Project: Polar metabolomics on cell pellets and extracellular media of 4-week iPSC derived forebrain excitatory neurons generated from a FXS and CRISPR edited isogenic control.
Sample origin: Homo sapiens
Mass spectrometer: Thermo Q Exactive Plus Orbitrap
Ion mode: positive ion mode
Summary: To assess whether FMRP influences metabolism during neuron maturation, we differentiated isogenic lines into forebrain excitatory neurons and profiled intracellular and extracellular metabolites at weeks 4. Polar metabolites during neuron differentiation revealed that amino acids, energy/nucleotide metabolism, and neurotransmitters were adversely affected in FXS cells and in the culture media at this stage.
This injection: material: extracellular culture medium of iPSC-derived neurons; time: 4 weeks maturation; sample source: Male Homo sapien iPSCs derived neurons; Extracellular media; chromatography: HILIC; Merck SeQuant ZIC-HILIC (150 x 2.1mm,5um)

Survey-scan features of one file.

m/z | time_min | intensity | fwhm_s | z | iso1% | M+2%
84.056 | 7.94 | 1.2e5 | 68 | - | - | -
355.097 | 7.94 | 1.1e5 | 11 | - | - | -
319.086 | 7.94 | 9.3e4 | 9 | - | - | -
411.128 | 7.94 | 9.0e4 | 19 | - | - | -
228.083 | 7.94 | 8.7e4 | 7 | - | - | -
184.079 | 7.94 | 8.5e4 | 14 | - | - | -
191.093 | 7.94 | 7.9e4 | 76 | - | - | -
457.143 | 7.94 | 7.6e4 | 9 | - | - | -
94.063 | 7.94 | 7.5e4 | 7 | - | - | -
280.169 | 7.94 | 6.8e4 | 14 | - | - | -
140.071 | 7.94 | 6.4e4 | 20 | - | - | -
184.133 | 7.94 | 5.6e4 | 14 | - | - | -
98.080 | 7.94 | 5.6e4 | 24 | - | - | -
192.102 | 7.94 | 4.8e4 | 10 | - | - | -
149.096 | 7.94 | 4.4e4 | 11 | - | - | -
82.053 | 7.96 | 1.7e5 | 21 | - | - | -
107.090 | 7.96 | 9.7e4 | 17 | - | - | -
105.111 | 7.96 | 7.9e4 | 10 | - | - | -
284.106 | 7.96 | 7.7e4 | 9 | - | - | -
194.033 | 7.99 | 3.1e5 | 26 | - | - | -
110.069 | 7.99 | 1.8e5 | 16 | - | - | -
156.066 | 7.99 | 1.7e5 | 16 | - | - | -
156.014 | 7.99 | 1.2e5 | 23 | - | - | -
134.019 | 7.99 | 9.9e4 | 7 | - | - | -
183.078 | 7.99 | 8.0e4 | 32 | - | - | -
333.115 | 7.99 | 7.6e4 | 7 | - | - | -
436.342 | 7.99 | 5.8e4 | 11 | - | - | -
204.087 | 7.99 | 5.6e4 | 7 | - | - | -
156.068 | 8.01 | 2.6e5 | 23 | - | - | -
377.092 | 8.01 | 2.4e5 | 9 | - | - | -
156.090 | 8.01 | 2.0e5 | 26 | - | - | -
216.015 | 8.01 | 2.0e5 | 10 | - | - | -
194.078 | 8.01 | 1.6e5 | 10 | - | - | -
368.064 | 8.01 | 8.4e4 | 9 | - | - | -
255.018 | 8.01 | 6.7e4 | 13 | - | - | -
174.113 | 8.01 | 6.0e4 | 7 | - | - | -
128.954 | 8.03 | 3.0e5 | 10 | - | - | -
156.064 | 8.03 | 1.9e5 | 14 | - | - | -
144.928 | 8.03 | 9.6e4 | 10 | - | - | -
254.021 | 8.03 | 8.8e4 | 11 | - | - | -
